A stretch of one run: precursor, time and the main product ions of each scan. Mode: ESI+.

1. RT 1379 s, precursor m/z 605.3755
549.2791   999;
493.2910   716;
437.2290   128;
549.8381   47

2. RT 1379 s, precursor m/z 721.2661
184.1040   999;
704.3360   541;
258.2130   246;
597.5230   166;
185.0360   150;
575.4280   87;
538.5580   71;
549.2521   60;
86.0360   41;
147.1080   35;
265.0690   34

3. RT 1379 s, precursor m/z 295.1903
224.9951   999;
91.0141   299;
227.0201   168;
72.9891   116;
57.0410   87

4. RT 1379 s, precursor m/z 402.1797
254.9801   999;
296.1790   836;
98.9440   832;
226.1140   825;
225.0560   800;
268.9991   580;
270.9731   561;
240.0590   544;
299.9450   405;
222.0430   352;
239.0580   344;
337.1180   340;
221.0350   276;
171.0030   271;
100.0321   241;
295.0681   235;
167.0190   221;
347.1760   174

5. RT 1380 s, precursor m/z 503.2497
419.1200   999;
337.1010   720;
421.1570   481;
339.0520   177;
255.0230   173;
353.0781   135;
270.9871   90;
299.0481   87;
437.1370   80;
268.8340   63;
86.0561   54;
269.2151   44;
447.3400   39;
485.2650   37;
415.1010   31

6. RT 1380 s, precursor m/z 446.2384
359.9670   999;
99.0071   401;
358.9730   254;
91.0441   247;
73.0201   237;
203.0780   227;
204.0640   202;
428.4510   182;
149.0311   165;
138.9520   157;
342.0471   140;
167.0740   130;
325.9480   99;
205.0551   87;
140.0800   83;
150.0050   83;
73.9920   80;
71.0360   75

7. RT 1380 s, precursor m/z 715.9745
510.8661   999;
426.8060   957;
384.6670   826;
468.7841   799;
578.9260   559;
591.9330   366;
606.0421   356;
441.7870   280;
483.8890   246;
514.7480   207;
543.1780   197;
356.8550   175;
399.6591   169;
542.7870   166;
521.9670   157;
563.8970   152;
564.7850   146;
472.8760   133

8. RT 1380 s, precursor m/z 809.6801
184.0891   999;
185.0860   335;
186.1040   178;
86.0900   66;
186.9990   39

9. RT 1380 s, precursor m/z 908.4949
283.0060   999;
526.3500   739;
502.3590   681;
286.0160   507;
74.0320   340;
648.5880   294;
183.9370   206;
241.9111   204;
358.9611   152;
337.3450   124;
225.1150   112;
357.1100   108;
570.3831   94;
526.9180   88;
443.3470   84;
355.2100   83;
299.0220   82;
393.2211   80

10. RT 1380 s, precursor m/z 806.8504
183.8620   999;
183.1730   129;
520.3530   91;
86.9670   80;
526.3660   48;
502.3900   42

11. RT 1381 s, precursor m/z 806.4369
520.4440   999;
502.3810   502;
526.4310   478;
104.8640   380;
97.9930   284;
100.0590   239;
623.5410   236;
337.3170   216;
99.1330   199;
95.0800   183;
544.4370   138;
203.1530   37;
443.1950   36

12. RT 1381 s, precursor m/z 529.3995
183.9870   999;
104.0240   631;
512.3911   260;
185.0300   193;
369.2870   90;
102.1000   52;
86.0461   42

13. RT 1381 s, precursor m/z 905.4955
355.1520   999;
267.9840   721;
358.8611   476;
283.9110   404;
429.0331   370;
184.0890   346;
526.5240   262;
104.1260   256;
298.9800   240;
450.4460   234;
238.9351   234;
148.9340   223;
511.2180   218;
221.0441   208;
267.1000   206;
285.0370   197;
331.2630   176;
249.0781   170

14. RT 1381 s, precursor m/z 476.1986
423.3160   999;
367.1830   211;
141.9780   135;
240.1810   109;
225.9301   100;
223.0200   86;
149.0300   86;
202.0341   82;
301.8150   71;
372.1520   70;
298.0420   65;
224.9430   60;
83.0700   60;
241.1730   60;
222.0431   59;
371.0080   57;
184.1310   56;
228.0461   53

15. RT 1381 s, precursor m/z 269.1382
99.0980   999;
56.9720   993;
70.9970   515;
100.1160   371;
54.9470   289;
96.9260   285;
228.1011   257;
109.1000   230;
157.9970   227;
210.1130   219;
85.0670   182;
200.0971   150;
69.0480   142;
81.0171   137;
124.0200   121;
206.1541   118;
252.2100   115;
133.1590   106

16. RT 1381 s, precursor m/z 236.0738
218.9830   999;
141.0120   691;
95.0161   516;
56.9481   428;
180.0620   368;
104.0860   155;
179.0410   125;
76.9370   107;
57.9841   104;
55.9041   102;
105.0800   98;
158.9660   60;
58.9310   46;
194.1320   44;
221.1800   40;
121.1331   39;
131.0001   39;
134.9790   37

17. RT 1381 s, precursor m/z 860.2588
264.1930   999;
282.2540   543;
589.9750   365;
183.9711   330;
81.0070   242;
109.1110   224;
239.1840   168;
152.1211   164;
138.0190   129;
83.1010   127;
124.1190   122;
283.0100   119;
227.2751   96;
97.0600   92;
518.4570   91;
314.2411   90;
575.4950   76;
313.3150   76

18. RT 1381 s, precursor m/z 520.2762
184.0780   999;
104.0770   651;
503.2910   386;
419.2110   181;
502.3710   132;
421.1581   104;
337.1180   88;
86.1081   62

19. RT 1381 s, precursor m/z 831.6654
184.0461   999;
772.6461   530;
648.6360   482;
185.0860   135;
831.6730   99;
86.0861   85;
647.5261   64;
646.5610   42;
147.0190   35

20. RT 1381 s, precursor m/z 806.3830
184.0020   999;
126.1420   132;
520.4020   90;
526.4120   47;
502.3881   43

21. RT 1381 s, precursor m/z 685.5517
570.5950   999;
183.9701   128;
360.0400   73;
356.0851   71;
354.9951   61;
358.9341   51;
225.2870   39;
299.0380   34;
430.1731   33;
154.9400   31

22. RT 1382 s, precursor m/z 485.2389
337.0161   999;
419.1090   677;
254.9950   448;
268.8951   346;
421.1711   306;
353.0950   232;
339.0320   202;
429.2971   127;
437.1960   82;
271.0040   79;
286.9691   65;
371.0580   38;
184.0591   31;
373.0691   31;
202.1710   30

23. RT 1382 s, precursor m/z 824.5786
184.0660   999;
643.5780   431;
185.0721   185;
767.4360   91;
86.0551   79;
186.1120   62;
146.9620   48;
549.5570   40;
621.5991   40

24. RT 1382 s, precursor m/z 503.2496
420.2130   999;
422.1140   621;
338.0891   617;
337.0860   275;
419.1140   208;
340.0291   153;
354.0830   138;
256.0230   127;
421.1660   115;
254.9790   102;
270.0400   79;
271.9750   73;
339.0920   71;
269.1090   59;
486.3080   49;
437.7890   45;
271.0660   40;
300.1620   36

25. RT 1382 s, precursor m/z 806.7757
183.8390   999;
88.0650   221;
520.4041   58;
104.9720   53

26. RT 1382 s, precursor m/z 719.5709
184.0661   999;
595.5480   308;
146.9420   158;
573.5150   100;
185.0220   88;
283.3040   38

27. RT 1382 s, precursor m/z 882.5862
184.0470   999;
86.0640   150;
282.9491   142;
524.3590   128;
242.1990   93;
699.5231   82;
478.2820   81;
603.3151   77;
578.4880   76;
622.4620   76;
100.0910   59;
222.1240   51;
285.8000   43;
286.1831   42;
534.3221   37;
104.0911   37;
282.2730   36;
124.8560   36

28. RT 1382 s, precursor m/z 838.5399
184.0760   999;
578.5790   459;
576.5001   238;
577.4720   195;
314.1700   159;
575.4520   105;
80.9980   89;
298.1671   84;
86.0850   81;
313.1240   67;
655.5410   64;
83.0830   62;
261.1190   61;
339.2160   59;
150.9830   54;
340.2450   47;
95.0870   41;
779.4841   39

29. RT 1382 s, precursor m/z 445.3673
358.9991   999;
203.0950   596;
204.1080   341;
139.0240   304;
149.0741   257;
72.9921   229;
91.0741   223;
167.0070   185;
341.0150   173;
185.1461   161;
71.0420   143;
165.0150   128;
307.2810   126;
97.1080   111;
56.9521   111;
95.0910   110;
186.1530   108;
69.0571   95

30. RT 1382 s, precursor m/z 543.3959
431.2500   999;
487.3651   719;
375.2161   90;
184.0190   34

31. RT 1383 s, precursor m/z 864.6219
184.0190   999;
818.5650   360;
85.9840   302;
604.4280   251;
720.6780   214;
478.2470   204;
146.9480   203;
596.5590   190;
779.4470   183;
608.1840   182;
524.4080   174;
83.0970   158;
267.9380   148;
603.4660   136;
337.9411   133;
119.1310   127;
283.3420   115;
111.1070   110

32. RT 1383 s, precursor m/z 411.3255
57.0391   999;
327.0500   307;
243.0440   209;
369.0041   185;
187.1230   179;
97.1000   154;
71.0911   135;
355.3380   108;
83.0090   97;
85.0110   91;
393.3310   86;
66.9561   85;
95.0511   79;
215.1600   78;
174.9850   75;
123.1421   67;
69.0300   65;
211.0430   61

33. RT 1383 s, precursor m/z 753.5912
184.0820   999;
185.0251   150;
570.6040   119;
86.0711   44

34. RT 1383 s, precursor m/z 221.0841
149.0441   999;
91.0891   205;
73.0340   161;
93.0790   115;
75.0520   82;
56.9481   69;
177.0660   66;
121.1231   63;
209.0250   58;
205.1100   37;
107.0780   36;
95.0291   35;
109.0780   32;
44.9761   31

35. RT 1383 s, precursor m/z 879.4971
602.6270   999;
287.0391   313;
601.5521   142;
184.0120   55;
696.5500   42;
265.2411   34;
623.3120   34;
81.0200   30

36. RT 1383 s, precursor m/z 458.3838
127.1681   999;
308.3281   627;
203.1370   602;
199.0670   394;
88.1090   356;
402.2061   328;
181.0571   212;
153.1070   206;
440.3350   198;
109.0611   167;
121.0130   145;
70.9780   139;
315.1790   133;
346.0220   116;
401.1371   99;
185.1790   92;
123.1010   76;
338.8780   74

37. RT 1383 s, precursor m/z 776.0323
509.9120   999;
184.0410   893;
577.9221   539;
715.0340   538;
541.9550   500;
425.9910   302;
467.7180   301;
513.9451   265;
482.9170   255;
383.6900   236;
605.1611   229;
440.7730   179;
397.8381   169;
513.6230   138;
492.7710   136;
524.9120   131;
462.0951   130;
514.8190   128

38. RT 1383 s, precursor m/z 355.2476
284.9250   999;
72.9981   690;
91.0380   635;
56.9981   375;
268.8661   157;
249.1770   107;
267.1510   93;
95.0601   66;
165.0800   64;
66.9410   60;
85.0530   60;
149.0260   57;
109.0550   46;
277.1411   43;
71.0851   42;
81.0160   41;
137.1470   40;
193.1440   37

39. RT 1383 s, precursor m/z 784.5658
184.1400   999;
185.0811   142;
186.0701   124;
86.0910   45

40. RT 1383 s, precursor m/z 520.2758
184.0780   999;
504.2220   682;
104.1391   639;
185.0871   300;
503.3670   187;
420.4020   159;
338.1740   146;
420.0910   112;
465.3511   102;
86.0321   70;
422.5020   67;
486.2211   53;
102.1100   52;
422.1251   51;
337.3210   48;
299.1150   43;
419.0480   42;
421.2230   39

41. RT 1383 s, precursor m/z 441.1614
99.0601   999;
352.0601   306;
159.0070   165;
381.3560   138;
181.0010   82;
356.8560   71;
315.0790   65;
80.9970   64;
123.0990   59;
203.0811   53;
265.1280   47;
135.1040   44;
109.0740   44;
95.0181   43;
83.0720   42;
97.0311   42;
69.0820   42;
153.0330   38

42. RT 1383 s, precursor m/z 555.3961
444.2570   999;
500.3250   829;
311.3430   413;
283.1570   337;
443.3370   268;
499.2960   125;
388.3711   83;
314.3621   83;
83.0540   61;
71.0861   60;
97.1180   57;
133.1020   52;
85.0141   47;
89.0480   45;
177.0301   43;
538.3510   43;
485.3440   41;
371.3860   39

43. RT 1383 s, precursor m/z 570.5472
514.3990   999;
458.3521   235;
71.0880   92;
513.2720   89;
272.2860   74;
225.1711   74;
184.1200   67;
81.0770   67;
89.0771   60;
85.1060   56;
83.0780   52;
457.1980   50;
104.0800   40;
135.1190   38;
132.9570   36;
121.1380   35;
111.1241   30

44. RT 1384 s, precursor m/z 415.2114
118.9990   999;
120.0530   647;
151.0730   231;
191.1101   83;
91.0720   64;
129.0560   62;
346.0360   59;
72.9800   56;
132.9640   52;
152.0680   49;
398.3190   47;
111.0550   47;
344.9691   47;
177.0410   45;
84.9751   45;
70.9830   41;
56.9850   40;
177.9940   38

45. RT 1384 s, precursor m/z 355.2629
284.9661   999;
91.1161   876;
72.9331   516;
57.0041   322;
268.9640   173;
249.1850   136;
267.1891   105;
71.0410   58;
95.1050   54;
221.0880   53;
165.0910   49;
149.0200   49;
123.0710   48;
109.0480   48;
277.0880   46;
83.0100   44;
137.1660   41;
151.0920   41

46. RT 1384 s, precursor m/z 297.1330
227.0240   999;
225.0900   444;
57.0190   417;
69.0210   342;
97.0631   250;
83.0650   246;
72.9630   243;
226.0950   220;
90.9810   216;
283.0981   205;
71.0811   201;
229.0720   150;
133.0800   143;
81.0850   139;
281.0190   139;
84.9221   127;
279.2150   124;
74.9610   99

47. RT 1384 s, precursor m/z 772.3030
184.0760   999;
490.0160   450;
648.6510   278;
239.0981   240;
225.0780   216;
221.0730   213;
299.0031   133;
295.1930   106;
149.0630   92;
369.1820   89;
83.0470   88;
268.2510   83;
166.9881   76;
533.8530   72;
68.9920   70;
534.1771   69;
294.3010   67;
97.1190   52

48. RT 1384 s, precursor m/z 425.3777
95.1090   999;
229.1860   995;
109.0780   977;
123.0600   915;
407.3780   873;
187.1191   825;
99.1250   597;
154.9440   592;
69.0230   559;
70.9800   545;
133.0150   532;
177.0900   481;
121.1471   439;
137.1730   421;
215.0940   396;
97.0980   395;
83.0880   394;
189.0771   393

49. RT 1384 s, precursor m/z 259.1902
111.1220   999;
123.0231   667;
99.0920   646;
56.9040   642;
101.0690   624;
54.9130   612;
129.0551   585;
95.0200   584;
217.0980   542;
107.0471   495;
198.9621   398;
71.0570   385;
185.2081   357;
147.1191   306;
109.1320   304;
231.0490   279;
82.9660   256;
241.2441   248

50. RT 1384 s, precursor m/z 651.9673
551.9430   999;
509.9101   730;
483.0050   351;
524.8470   351;
425.7971   336;
467.8070   212;
384.0140   209;
383.6710   146;
359.0230   140;
355.8831   130;
552.5790   115;
511.4920   113;
588.5400   92;
595.8231   85;
583.9920   85;
440.1630   84;
468.2370   83;
426.6960   82

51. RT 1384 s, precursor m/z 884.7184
184.0070   999;
283.0190   998;
524.3590   615;
478.3290   561;
525.3810   348;
479.3741   192;
288.1040   188;
284.1451   184;
243.9031   162;
602.5110   137;
838.4860   119;
243.0740   110;
185.2110   102;
601.6561   85;
81.0251   74;
260.0171   73;
203.0090   71;
314.3890   68

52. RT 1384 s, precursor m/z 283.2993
142.0950   999;
54.9320   111

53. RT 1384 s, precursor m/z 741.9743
184.0700   999;
185.0020   478;
536.7750   458;
619.0780   292;
509.9860   224;
494.9200   197;
618.7401   175;
411.0190   167;
186.1170   142;
467.7780   128;
425.1051   110;
537.1481   108;
576.8091   97;
398.9920   92;
466.6900   91;
412.7980   89;
85.9580   86;
440.7790   83

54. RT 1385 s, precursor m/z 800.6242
184.0080   999;
382.3070   144;
185.0770   143;
381.3170   128;
86.0940   55;
604.6201   37

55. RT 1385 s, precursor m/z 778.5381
595.5050   999;
719.5330   429;
146.9621   428;
573.5190   282;
184.0101   215;
86.1221   167;
465.2960   50

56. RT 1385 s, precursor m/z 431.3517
167.0370   999;
165.0591   480;
166.0580   323;
375.1430   274;
151.0540   191;
207.0970   187;
56.9710   181;
71.0611   154;
193.0910   125;
221.0431   120;
85.0520   113;
179.0930   113;
403.4480   111;
319.2440   98;
361.2180   98;
177.0520   95;
189.0581   95;
202.9840   89

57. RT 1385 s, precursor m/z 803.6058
620.5250   999;
744.5580   313;
147.0410   206;
619.6160   122;
86.1050   121;
598.5991   87;
184.0930   51;
313.3630   32

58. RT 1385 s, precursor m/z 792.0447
184.1261   999;
619.5491   178;
620.5370   136;
744.4580   122;
85.9781   66;
146.9690   64;
743.5190   59;
185.0500   38;
780.4351   33

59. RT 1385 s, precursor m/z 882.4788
184.0480   999;
478.3340   932;
524.2830   907;
86.1070   507;
241.9790   476;
286.1150   422;
496.2411   109;
419.4730   84;
260.0481   84;
524.9351   75;
490.3281   72;
603.4650   66;
313.2390   65;
281.9150   64;
552.2501   64;
217.0421   62;
439.2631   61;
395.2460   57

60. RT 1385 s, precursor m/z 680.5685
184.0390   999;
262.2940   579;
185.0840   520;
186.0960   487;
280.2450   61;
518.4980   51;
86.0071   42;
624.3970   41;
187.1821   39;
512.3361   36

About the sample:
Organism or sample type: Homo sapiens
Mass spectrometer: Orbitrap Eclipse
Preparation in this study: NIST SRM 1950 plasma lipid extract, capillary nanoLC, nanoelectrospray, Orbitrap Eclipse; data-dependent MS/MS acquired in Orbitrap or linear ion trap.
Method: MS/MS in quadrupole linear ion trap
Material: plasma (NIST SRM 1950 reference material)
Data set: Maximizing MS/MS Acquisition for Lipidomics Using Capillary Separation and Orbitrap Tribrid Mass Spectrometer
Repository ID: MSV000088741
